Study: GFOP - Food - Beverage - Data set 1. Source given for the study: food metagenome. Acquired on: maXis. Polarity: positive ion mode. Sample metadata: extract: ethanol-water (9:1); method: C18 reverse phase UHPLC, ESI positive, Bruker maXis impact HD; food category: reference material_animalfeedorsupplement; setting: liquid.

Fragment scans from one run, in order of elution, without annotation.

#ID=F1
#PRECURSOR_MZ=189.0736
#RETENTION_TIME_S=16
| Product m/z | Relative |
| --- | --- |
| 84.083 | 216 |
| 98.985 | 442 |
| 112.030 | 55 |
| 133.034 | 55 |
| 189.073 | 999 |

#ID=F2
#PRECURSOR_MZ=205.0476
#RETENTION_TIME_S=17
| Product m/z | Relative |
| --- | --- |
| 84.018 | 133 |
| 93.022 | 251 |
| 99.021 | 50 |
| 111.014 | 38 |
| 112.029 | 339 |
| 115.037 | 999 |
| 116.964 | 40 |
| 120.015 | 95 |
| 121.032 | 102 |
| 131.004 | 62 |
| 134.974 | 88 |
| 142.086 | 44 |
| 146.974 | 82 |
| 149.014 | 37 |
| 150.972 | 35 |
| 164.986 | 117 |

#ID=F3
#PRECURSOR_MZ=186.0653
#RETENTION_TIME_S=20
| Product m/z | Relative |
| --- | --- |
| 75.045 | 209 |
| 93.057 | 812 |
| 94.060 | 56 |
| 95.063 | 54 |
| 97.025 | 176 |
| 98.977 | 80 |
| 103.023 | 380 |
| 104.037 | 67 |
| 106.029 | 278 |
| 112.029 | 999 |
| 112.993 | 291 |
| 121.033 | 390 |
| 131.002 | 423 |
| 134.994 | 67 |
| 146.974 | 83 |
| 148.986 | 61 |
| 149.013 | 232 |
| 167.022 | 148 |

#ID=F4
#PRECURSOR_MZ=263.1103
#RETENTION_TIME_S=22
| Product m/z | Relative |
| --- | --- |
| 86.098 | 80 |
| 100.968 | 44 |
| 115.038 | 84 |
| 116.964 | 41 |
| 118.085 | 32 |
| 132.102 | 168 |
| 146.974 | 34 |
| 164.983 | 204 |
| 171.063 | 167 |
| 191.051 | 37 |
| 263.110 | 999 |

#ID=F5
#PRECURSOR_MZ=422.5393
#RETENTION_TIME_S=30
| Product m/z | Relative |
| --- | --- |
| 98.973 | 240 |
| 131.001 | 999 |
| 149.015 | 823 |
| 167.023 | 829 |
| 245.098 | 351 |
| 277.039 | 438 |
| 311.950 | 253 |
| 395.970 | 259 |

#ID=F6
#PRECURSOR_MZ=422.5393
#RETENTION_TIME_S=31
| Product m/z | Relative |
| --- | --- |
| 98.975 | 147 |
| 131.002 | 320 |
| 149.015 | 999 |
| 164.985 | 158 |
| 167.023 | 262 |
| 277.038 | 221 |
| 307.992 | 140 |

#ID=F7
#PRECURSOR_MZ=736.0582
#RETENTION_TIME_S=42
| Product m/z | Relative |
| --- | --- |
| 115.036 | 81 |
| 131.005 | 30 |
| 149.014 | 30 |
| 377.018 | 33 |
| 622.029 | 68 |
| 644.010 | 999 |
| 645.014 | 135 |

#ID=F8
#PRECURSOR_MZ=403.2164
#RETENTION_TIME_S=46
| Product m/z | Relative |
| --- | --- |
| 129.020 | 96 |
| 131.003 | 55 |
| 162.992 | 51 |
| 164.985 | 999 |
| 166.982 | 82 |
| 185.081 | 52 |
| 191.000 | 154 |
| 203.000 | 51 |
| 237.005 | 151 |
| 239.016 | 94 |
| 327.170 | 94 |
| 329.177 | 77 |
| 347.190 | 87 |
| 393.966 | 53 |
| 403.214 | 105 |

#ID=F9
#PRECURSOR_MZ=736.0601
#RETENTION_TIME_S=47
| Product m/z | Relative |
| --- | --- |
| 115.038 | 92 |
| 131.003 | 31 |
| 622.022 | 69 |
| 644.009 | 999 |
| 645.012 | 123 |
| 646.013 | 31 |

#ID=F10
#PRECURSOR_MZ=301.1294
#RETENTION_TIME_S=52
| Product m/z | Relative |
| --- | --- |
| 109.101 | 190 |
| 112.027 | 358 |
| 123.022 | 232 |
| 123.124 | 217 |
| 134.904 | 229 |
| 135.024 | 789 |
| 136.904 | 343 |
| 149.012 | 207 |
| 153.034 | 286 |
| 161.040 | 220 |
| 164.983 | 836 |
| 166.983 | 469 |
| 173.045 | 261 |
| 209.061 | 999 |
| 210.942 | 187 |
| 211.095 | 269 |
| 247.084 | 227 |

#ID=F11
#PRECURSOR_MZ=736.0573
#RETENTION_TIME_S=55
| Product m/z | Relative |
| --- | --- |
| 115.037 | 97 |
| 149.014 | 27 |
| 622.027 | 90 |
| 644.011 | 999 |
| 645.016 | 148 |
| 646.016 | 31 |

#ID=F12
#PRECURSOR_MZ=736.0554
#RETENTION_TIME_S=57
| Product m/z | Relative |
| --- | --- |
| 115.037 | 113 |
| 131.004 | 20 |
| 149.012 | 26 |
| 377.018 | 23 |
| 622.025 | 59 |
| 644.010 | 999 |
| 645.015 | 151 |
| 646.016 | 25 |

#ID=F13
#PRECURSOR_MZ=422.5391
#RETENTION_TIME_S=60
| Product m/z | Relative |
| --- | --- |
| 129.017 | 138 |
| 131.003 | 788 |
| 149.014 | 999 |
| 150.021 | 149 |
| 167.021 | 539 |
| 393.972 | 186 |

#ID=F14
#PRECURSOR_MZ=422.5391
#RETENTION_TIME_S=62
| Product m/z | Relative |
| --- | --- |
| 98.976 | 240 |
| 112.991 | 300 |
| 131.002 | 999 |
| 149.018 | 944 |
| 150.027 | 340 |
| 167.023 | 678 |
| 393.973 | 221 |

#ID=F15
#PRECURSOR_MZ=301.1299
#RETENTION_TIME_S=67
| Product m/z | Relative |
| --- | --- |
| 112.030 | 236 |
| 123.023 | 444 |
| 134.903 | 354 |
| 135.024 | 470 |
| 136.904 | 196 |
| 164.984 | 647 |
| 209.061 | 999 |
| 210.944 | 176 |

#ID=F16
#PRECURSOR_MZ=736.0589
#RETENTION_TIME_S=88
| Product m/z | Relative |
| --- | --- |
| 115.038 | 93 |
| 149.014 | 26 |
| 377.015 | 44 |
| 622.035 | 92 |
| 623.039 | 25 |
| 644.011 | 999 |
| 645.014 | 162 |
| 646.018 | 24 |

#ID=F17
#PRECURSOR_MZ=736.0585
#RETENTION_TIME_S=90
| Product m/z | Relative |
| --- | --- |
| 115.037 | 93 |
| 149.012 | 23 |
| 377.019 | 43 |
| 622.027 | 83 |
| 623.036 | 24 |
| 644.010 | 999 |
| 645.012 | 110 |
| 646.004 | 21 |

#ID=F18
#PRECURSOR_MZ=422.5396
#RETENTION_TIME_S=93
| Product m/z | Relative |
| --- | --- |
| 131.003 | 544 |
| 149.015 | 999 |
| 150.023 | 289 |
| 167.027 | 432 |
| 257.151 | 160 |
| 393.964 | 199 |

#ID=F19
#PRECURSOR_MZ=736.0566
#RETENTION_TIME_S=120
| Product m/z | Relative |
| --- | --- |
| 115.037 | 108 |
| 149.012 | 42 |
| 167.024 | 20 |
| 377.015 | 28 |
| 622.029 | 101 |
| 644.011 | 999 |
| 645.013 | 124 |

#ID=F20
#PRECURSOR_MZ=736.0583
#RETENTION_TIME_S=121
| Product m/z | Relative |
| --- | --- |
| 115.037 | 105 |
| 167.026 | 22 |
| 393.296 | 21 |
| 622.031 | 94 |
| 623.040 | 34 |
| 643.910 | 31 |
| 644.011 | 999 |
| 645.013 | 199 |
| 646.021 | 26 |

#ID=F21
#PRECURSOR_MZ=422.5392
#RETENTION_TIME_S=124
| Product m/z | Relative |
| --- | --- |
| 131.003 | 642 |
| 149.014 | 999 |
| 164.985 | 202 |
| 167.023 | 245 |
| 176.127 | 151 |
| 413.976 | 159 |

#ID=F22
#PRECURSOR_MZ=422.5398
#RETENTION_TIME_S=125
| Product m/z | Relative |
| --- | --- |
| 131.002 | 700 |
| 149.018 | 999 |
| 167.020 | 608 |
| 185.080 | 161 |

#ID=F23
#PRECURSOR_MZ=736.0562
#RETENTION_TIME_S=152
| Product m/z | Relative |
| --- | --- |
| 115.036 | 103 |
| 131.001 | 40 |
| 149.013 | 25 |
| 377.014 | 56 |
| 602.012 | 24 |
| 622.033 | 131 |
| 623.045 | 32 |
| 644.010 | 999 |
| 645.010 | 168 |
| 646.019 | 45 |

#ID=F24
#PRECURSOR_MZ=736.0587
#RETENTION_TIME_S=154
| Product m/z | Relative |
| --- | --- |
| 115.037 | 126 |
| 131.000 | 27 |
| 149.013 | 52 |
| 167.025 | 51 |
| 377.023 | 40 |
| 622.028 | 152 |
| 623.033 | 31 |
| 644.011 | 999 |
| 645.013 | 172 |
| 646.013 | 33 |

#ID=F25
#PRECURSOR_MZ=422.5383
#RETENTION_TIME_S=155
| Product m/z | Relative |
| --- | --- |
| 131.001 | 610 |
| 149.014 | 999 |
| 167.023 | 396 |
| 195.096 | 146 |

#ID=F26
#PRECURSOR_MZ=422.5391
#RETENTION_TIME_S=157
| Product m/z | Relative |
| --- | --- |
| 112.992 | 221 |
| 131.001 | 999 |
| 149.016 | 881 |
| 167.022 | 355 |
| 290.931 | 144 |
| 374.255 | 132 |

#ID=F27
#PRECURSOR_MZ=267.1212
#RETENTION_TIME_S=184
| Product m/z | Relative |
| --- | --- |
| 102.090 | 44 |
| 131.002 | 205 |
| 149.013 | 268 |
| 167.023 | 139 |
| 177.007 | 90 |
| 195.019 | 68 |
| 195.092 | 999 |
| 196.095 | 198 |
| 209.081 | 68 |
| 267.122 | 77 |

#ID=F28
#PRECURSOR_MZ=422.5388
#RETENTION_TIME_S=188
| Product m/z | Relative |
| --- | --- |
| 131.002 | 480 |
| 149.014 | 999 |
| 164.982 | 135 |
| 167.024 | 489 |
| 287.944 | 118 |
| 393.979 | 121 |

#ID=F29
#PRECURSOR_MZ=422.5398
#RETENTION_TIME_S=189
| Product m/z | Relative |
| --- | --- |
| 112.988 | 213 |
| 131.002 | 815 |
| 134.999 | 176 |
| 149.014 | 999 |
| 150.023 | 143 |
| 164.984 | 168 |
| 167.025 | 257 |
| 331.955 | 176 |
| 375.220 | 127 |

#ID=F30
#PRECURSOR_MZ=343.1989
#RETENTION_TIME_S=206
| Product m/z | Relative |
| --- | --- |
| 81.070 | 47 |
| 102.093 | 90 |
| 123.117 | 132 |
| 143.094 | 326 |
| 145.051 | 347 |
| 146.055 | 44 |
| 156.099 | 63 |
| 164.981 | 61 |
| 202.073 | 41 |
| 202.108 | 999 |
| 203.112 | 74 |
| 243.148 | 104 |
| 250.216 | 36 |
| 341.264 | 53 |
